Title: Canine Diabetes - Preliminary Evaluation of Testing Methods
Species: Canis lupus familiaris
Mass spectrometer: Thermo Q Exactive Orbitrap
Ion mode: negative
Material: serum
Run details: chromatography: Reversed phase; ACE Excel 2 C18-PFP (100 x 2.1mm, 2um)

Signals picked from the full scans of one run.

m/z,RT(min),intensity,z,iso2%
231.033,7.81,1.1e5,1,-
137.024,7.81,6.3e4,-,-
211.061,7.83,1.1e5,1,-
305.034,7.83,1.1e5,1,-
230.114,7.84,9.0e4,-,-
92.025,7.85,1.5e5,-,-
202.072,7.85,8.4e4,-,-
261.007,7.87,1.4e5,1,-
226.070,7.87,1.2e5,-,-
183.066,7.88,1.3e5,-,-
169.051,7.90,6.5e4,-,-
229.959,7.91,2.7e5,-,-
137.024,7.91,2.1e5,-,-
297.062,7.92,1.1e5,1,-
178.051,7.93,1.6e5,-,-
273.124,7.93,6.6e4,1,-
127.077,7.94,8.1e4,-,-
171.066,7.94,7.5e4,-,-
263.104,7.95,1.9e5,1,-
261.007,7.95,2.6e5,1,4
231.033,7.96,7.9e4,1,-
190.091,7.96,2.4e5,1,7
222.026,7.97,1.1e5,-,-
261.088,7.98,1.7e5,1,-
261.029,7.98,3.3e5,1,-
189.030,7.98,2.6e5,1,32
377.146,7.98,7.8e4,1,-
329.016,7.98,7.8e4,-,-
285.132,7.98,7.5e4,-,-
216.049,7.98,7.5e4,-,-
230.996,7.98,7.0e4,-,-
421.136,7.98,6.4e4,1,-
267.046,7.99,1.1e5,1,-
85.065,7.99,6.9e4,-,-
302.070,8.00,1.1e5,-,-
297.061,8.01,1.4e5,1,-
215.092,8.01,6.0e4,-,-
279.054,8.02,2.6e5,1,4
273.091,8.02,1.8e5,1,-
164.072,8.03,7.1e4,-,-
297.005,8.03,6.2e4,-,-
226.087,8.04,1.1e5,1,-
266.897,8.04,6.0e4,-,-
240.085,8.04,2.3e5,1,-
130.087,8.04,1.1e5,-,-
121.030,8.05,3.0e5,-,-
157.087,8.05,1.1e5,-,-
241.119,8.06,7.7e4,-,-
160.040,8.07,2.4e5,-,-
304.086,8.07,7.3e4,-,-
203.083,8.08,2.3e5,1,-
273.124,8.08,1.3e5,1,-
98.024,8.09,1.1e5,-,-
288.040,8.09,7.1e4,-,-
226.070,8.09,3.1e5,1,-
216.041,8.09,9.8e4,-,-
164.102,8.09,9.3e4,-,-
234.117,8.10,2.8e5,1,6
286.089,8.10,1.2e5,1,-
92.928,8.10,8.0e4,-,-
283.070,8.10,4.0e5,1,-
345.040,8.10,1.3e5,1,-
251.059,8.10,1.0e5,1,39
351.057,8.10,9.1e4,1,-
261.088,8.10,8.5e4,1,-
431.172,8.10,5.9e4,-,-
171.066,8.11,1.0e5,1,-
127.077,8.11,1.0e5,-,-
143.071,8.11,1.2e5,1,-
203.002,8.11,1.1e5,-,-
230.956,8.11,7.0e4,-,-
440.251,8.13,8.8e4,1,-
245.012,8.13,1.7e5,1,-
92.025,8.13,1.5e5,-,-
279.099,8.13,6.2e4,-,-
215.092,8.14,1.2e5,1,-
98.024,8.14,1.0e5,-,-
242.997,8.15,2.3e5,1,-
201.113,8.15,2.2e5,1,-
747.368,8.16,1.1e5,1,14
328.083,8.17,8.3e4,1,-
163.044,8.17,4.8e5,-,-
215.002,8.17,3.5e5,1,4
745.842,8.18,1.1e5,2,-
297.061,8.18,2.3e5,1,-
185.028,8.19,2.1e5,1,5
215.092,8.20,1.1e5,1,-
234.117,8.21,3.8e5,1,4
260.060,8.22,7.7e4,-,-
254.101,8.22,7.5e4,-,-
350.128,8.22,7.5e4,1,-
457.208,8.22,7.3e4,1,-
345.203,8.23,7.9e4,-,-
130.087,8.23,4.9e5,1,-
302.056,8.23,2.8e5,1,-
230.056,8.23,2.4e5,1,29
308.073,8.23,1.5e5,1,-
208.075,8.23,1.5e5,1,37
296.907,8.23,1.5e5,1,96
370.043,8.23,7.1e4,-,-
180.973,8.23,4.9e5,-,-
232.117,8.23,2.2e5,1,-
118.041,8.24,8.1e4,-,-
164.957,8.25,1.2e5,-,-
145.087,8.25,1.1e5,-,-
273.007,8.25,7.0e4,-,-
188.093,8.26,2.2e5,1,-
166.924,8.26,2.1e5,-,-
306.102,8.26,2.0e5,1,7
231.033,8.26,1.6e5,1,-
256.080,8.26,7.6e4,-,-
269.961,8.26,6.3e4,-,-
279.990,8.26,2.3e5,1,4
157.087,8.27,4.9e5,-,-
260.054,8.27,1.2e5,1,-
93.007,8.27,1.1e5,-,-
98.024,8.28,9.6e4,-,-
250.072,8.29,7.4e4,1,-
332.125,8.31,1.2e5,1,-
98.024,8.31,1.0e5,-,-
151.040,8.32,1.3e5,-,-
185.028,8.32,6.0e4,-,-
318.138,8.32,2.2e5,1,4
288.099,8.33,8.5e4,-,-
247.119,8.33,2.0e5,1,-
202.108,8.34,8.5e4,-,-
245.012,8.35,1.4e5,1,-
213.964,8.36,1.8e5,1,9
171.066,8.37,1.2e5,1,-
115.076,8.38,6.0e4,-,-
330.099,8.38,6.0e4,1,-
159.066,8.38,1.5e5,1,-
276.127,8.39,1.2e5,1,-
292.122,8.40,6.5e4,1,-
203.083,8.41,1.7e5,1,-
176.072,8.42,9.8e4,-,-
186.113,8.42,5.9e4,-,-
217.108,8.42,3.9e5,1,-
202.109,8.42,1.1e5,1,-
207.077,8.43,7.5e4,1,-
320.154,8.43,7.0e4,-,-
92.025,8.44,1.5e5,-,-
302.115,8.44,1.3e5,1,-
190.051,8.44,4.8e5,1,-
187.007,8.44,1.5e5,1,-
195.066,8.44,7.8e4,1,-
272.057,8.45,2.8e5,1,5
129.976,8.45,1.1e5,-,-
75.027,8.45,8.2e4,-,-
334.028,8.45,7.3e4,-,-
262.028,8.45,5.9e4,-,-
243.974,8.45,1.5e5,1,13
98.024,8.45,8.9e4,-,-
187.098,8.45,6.4e4,1,-
176.960,8.46,7.7e4,-,-
314.883,8.47,8.5e4,-,-
186.114,8.49,1.3e5,-,-
233.043,8.49,2.9e5,1,-
197.963,8.49,8.7e4,-,-
223.014,8.49,7.1e4,-,-
295.013,8.49,6.9e4,-,-
268.065,8.49,2.8e5,1,5
172.098,8.49,1.6e5,1,-
361.223,8.49,1.3e5,-,-
320.153,8.49,1.2e5,1,-
215.033,8.49,7.8e4,-,-
71.013,8.50,7.5e4,-,-
158.847,8.50,1.4e5,-,-
170.833,8.50,1.1e5,-,-
290.041,8.51,4.0e5,1,30
257.934,8.51,1.6e5,-,-
168.836,8.51,7.6e4,-,-
316.035,8.51,5.4e5,1,-
487.155,8.51,4.8e5,1,6
114.019,8.51,4.1e5,1,-
322.052,8.51,4.0e5,1,-
384.023,8.51,2.0e5,1,-
362.041,8.51,1.4e5,1,-
71.013,8.51,1.2e5,-,-
312.024,8.51,7.3e4,-,-
241.962,8.51,6.7e4,-,-
390.039,8.51,6.3e4,-,-
306.007,8.51,5.9e4,-,-
157.087,8.51,9.4e4,-,-
509.136,8.51,8.4e4,1,-
344.060,8.51,6.6e4,-,-
172.830,8.52,6.8e4,-,-
166.833,8.52,6.6e4,-,-
170.871,8.52,2.4e5,-,-
172.868,8.52,1.6e5,-,-
126.881,8.52,1.5e5,-,-
128.878,8.52,7.7e4,-,-
203.002,8.52,5.9e4,-,-
93.007,8.52,1.0e5,-,-
145.087,8.53,9.9e4,-,-
107.050,8.55,8.5e4,-,-
151.040,8.55,4.2e5,1,-
257.034,8.55,1.4e5,1,-
195.064,8.56,5.3e5,1,-
263.051,8.56,8.1e4,-,-
212.002,8.56,1.3e5,-,-
175.097,8.57,1.1e5,1,-
93.007,8.57,1.1e5,-,-
193.035,8.58,1.1e5,-,-
261.091,8.59,9.6e4,1,-
394.154,8.59,7.9e4,1,-
283.119,8.60,1.6e5,1,-
336.072,8.60,6.7e4,-,-
249.088,8.60,6.5e4,1,-
232.028,8.60,1.8e5,1,2
98.024,8.60,8.1e4,-,-
375.111,8.61,2.1e5,1,5
154.899,8.62,6.2e4,-,-
347.135,8.63,2.2e5,1,-
277.033,8.63,6.2e4,-,-
589.286,8.64,6.7e4,2,-
361.223,8.64,2.3e5,1,-
375.130,8.64,8.2e4,1,-
187.098,8.65,1.4e5,1,-
344.081,8.66,9.5e4,1,-
198.087,8.66,8.4e4,-,-
260.054,8.66,8.1e4,1,-
187.007,8.67,5.3e5,1,5
248.096,8.67,2.9e5,1,4
133.968,8.67,8.1e4,-,-
346.096,8.69,2.7e5,1,4
394.154,8.70,7.9e4,1,-
193.035,8.71,1.1e5,1,-
361.223,8.71,5.2e5,1,4
226.018,8.71,1.2e5,1,-
185.082,8.72,1.1e5,1,-
190.051,8.72,6.4e4,-,-
217.108,8.73,1.3e5,1,-
293.080,8.73,6.1e4,1,-
233.043,8.73,1.4e5,1,-
261.134,8.73,6.2e4,-,-
248.096,8.74,4.5e5,1,4
98.024,8.74,9.5e4,-,-
375.130,8.74,8.8e4,1,-
127.076,8.74,7.6e4,-,-
239.054,8.75,7.5e4,1,-
228.994,8.76,8.0e4,-,-
158.979,8.76,2.0e5,-,-
269.010,8.77,1.5e5,1,-
274.070,8.77,9.0e4,1,-
304.914,8.78,1.4e5,-,-
317.114,8.80,9.0e4,1,18
157.087,8.80,7.4e4,-,-
98.024,8.80,8.5e4,-,-
310.931,8.81,1.2e5,-,-
347.135,8.82,7.2e4,1,-
305.161,8.82,6.0e4,1,-
242.943,8.82,5.6e5,-,-
185.082,8.83,6.9e4,-,-
93.007,8.84,9.3e4,-,-
192.067,8.84,1.3e5,1,-
394.154,8.85,1.7e5,1,4
200.129,8.86,1.9e5,1,-
98.024,8.86,8.0e4,-,-
94.925,8.86,5.9e4,-,-
231.077,8.87,4.3e5,1,-
93.007,8.87,1.1e5,-,-
201.113,8.87,8.3e4,1,-
207.012,8.88,9.5e4,1,-
135.045,8.88,6.0e4,-,-
159.103,8.88,3.8e5,1,-
261.134,8.88,3.7e5,1,-
374.128,8.88,3.5e5,-,-
93.007,8.88,1.1e5,-,-
98.024,8.89,8.5e4,-,-
236.093,8.90,9.3e4,1,-
377.145,8.90,6.0e4,1,-
361.223,8.92,2.1e5,1,-
153.019,8.92,1.4e5,1,-
337.039,8.93,4.0e5,1,4
115.076,8.93,2.7e5,1,-
332.117,8.93,1.2e5,1,-
163.040,8.93,1.1e5,-,-
159.066,8.94,3.4e5,1,-
165.056,8.94,3.0e5,1,-
93.007,8.96,1.1e5,-,-
185.082,9.00,8.4e4,1,-
231.124,9.00,8.3e4,1,-
98.024,9.01,7.6e4,-,-
173.082,9.02,1.0e5,1,-
93.007,9.02,1.1e5,-,-
178.949,9.03,1.2e5,-,-
302.143,9.05,2.3e5,1,3
149.024,9.05,7.2e4,-,-
244.059,9.06,1.4e5,1,-
157.087,9.06,2.3e5,1,-
199.098,9.07,1.1e5,1,-
145.087,9.09,2.3e5,1,-
453.176,9.09,1.0e5,1,-
385.150,9.09,8.8e4,1,-
92.928,9.09,8.3e4,-,-
98.024,9.10,7.7e4,-,-
334.133,9.11,2.9e5,1,-
302.143,9.11,1.0e5,1,-
387.166,9.12,8.5e4,1,-
88.004,9.12,9.4e4,-,-
363.166,9.13,7.2e4,1,-
234.096,9.14,1.4e5,1,-
98.024,9.14,7.5e4,-,-
93.007,9.15,1.0e5,-,-
191.075,9.16,1.6e5,1,6
219.114,9.17,3.1e5,1,-
333.155,9.17,1.6e5,1,-
164.035,9.17,4.2e5,1,-
241.108,9.18,1.6e5,1,-
541.265,9.18,1.1e5,1,-
212.002,9.18,2.0e5,1,5
362.088,9.18,1.8e5,1,-
387.166,9.19,2.3e5,1,4
319.130,9.19,8.8e4,1,-
397.114,9.19,1.2e5,1,-
193.035,9.19,6.3e4,-,-
200.129,9.20,3.8e5,1,-
418.138,9.21,1.3e5,1,-
197.963,9.21,9.8e4,-,-
243.124,9.21,1.7e5,1,-
159.103,9.21,1.0e5,1,-
514.284,9.22,7.5e4,1,-
240.034,9.22,3.4e5,1,4
277.067,9.22,9.3e4,1,-
271.050,9.23,1.8e5,-,-
93.007,9.23,1.1e5,-,-
119.947,9.23,1.4e5,-,-
347.124,9.23,9.1e4,1,-
92.928,9.23,7.5e4,-,-
272.054,9.23,2.1e5,1,-
512.268,9.25,7.4e4,1,-
218.979,9.25,1.7e5,-,-
157.087,9.25,1.2e5,1,-
93.007,9.27,1.0e5,-,-
145.087,9.28,3.9e5,1,-
541.265,9.28,9.7e4,1,-
304.159,9.29,1.3e5,1,-
243.124,9.29,2.3e5,1,-
93.007,9.30,1.0e5,-,-
401.157,9.30,7.0e4,1,-
155.071,9.31,1.8e5,1,-
232.995,9.31,1.3e5,1,14
259.118,9.32,8.7e4,1,-
289.166,9.32,7.3e4,1,-
357.101,9.33,2.4e5,1,4
206.952,9.33,3.0e5,1,39
201.023,9.33,2.1e5,1,5
93.007,9.33,1.1e5,-,-
200.129,9.33,6.6e4,-,-
243.124,9.35,2.6e5,1,-
175.959,9.35,1.7e5,-,-
197.082,9.35,6.1e4,-,-
286.073,9.35,6.1e4,-,-
179.071,9.36,1.9e5,1,-
336.149,9.36,6.6e4,-,-
286.109,9.36,6.1e4,1,-
218.122,9.36,4.9e5,1,5
203.129,9.36,8.0e4,1,-
200.093,9.39,8.1e4,1,-
415.143,9.39,2.1e5,1,5
119.050,9.39,8.2e4,-,-
98.024,9.40,8.1e4,-,-
88.988,9.40,2.0e5,-,-
411.073,9.40,8.4e4,1,-
295.155,9.41,1.3e5,1,-
232.915,9.41,9.9e4,-,-
514.284,9.42,2.0e5,1,8
217.108,9.44,1.6e5,1,-
88.004,9.44,7.6e4,-,-
197.082,9.44,7.3e4,1,-
98.024,9.44,7.0e4,-,-
427.172,9.45,6.2e4,1,-
214.145,9.45,3.9e5,1,-
269.103,9.45,7.5e4,1,-
447.224,9.46,2.1e5,1,6
92.928,9.46,7.0e4,-,-
228.994,9.47,1.6e5,1,-
169.087,9.47,6.1e4,1,-
170.944,9.48,9.4e4,-,-
227.092,9.49,3.1e5,1,-
343.212,9.49,2.4e5,1,-
88.988,9.49,1.7e5,-,-
93.007,9.49,1.1e5,-,-
98.024,9.50,7.3e4,-,-
411.239,9.51,9.3e4,1,-
230.084,9.51,6.4e4,-,-
417.159,9.53,3.8e5,1,6
403.161,9.54,1.5e5,1,-
98.024,9.54,7.0e4,-,-
245.139,9.55,5.5e5,1,2
201.023,9.55,3.1e5,1,-
121.030,9.55,1.9e5,1,-
267.121,9.55,6.7e4,-,-
387.147,9.55,6.3e4,1,-
335.023,9.56,5.6e5,1,4
245.012,9.56,1.5e5,1,5
439.197,9.56,1.4e5,1,-
329.070,9.57,7.4e4,1,-
272.096,9.57,6.8e4,1,-
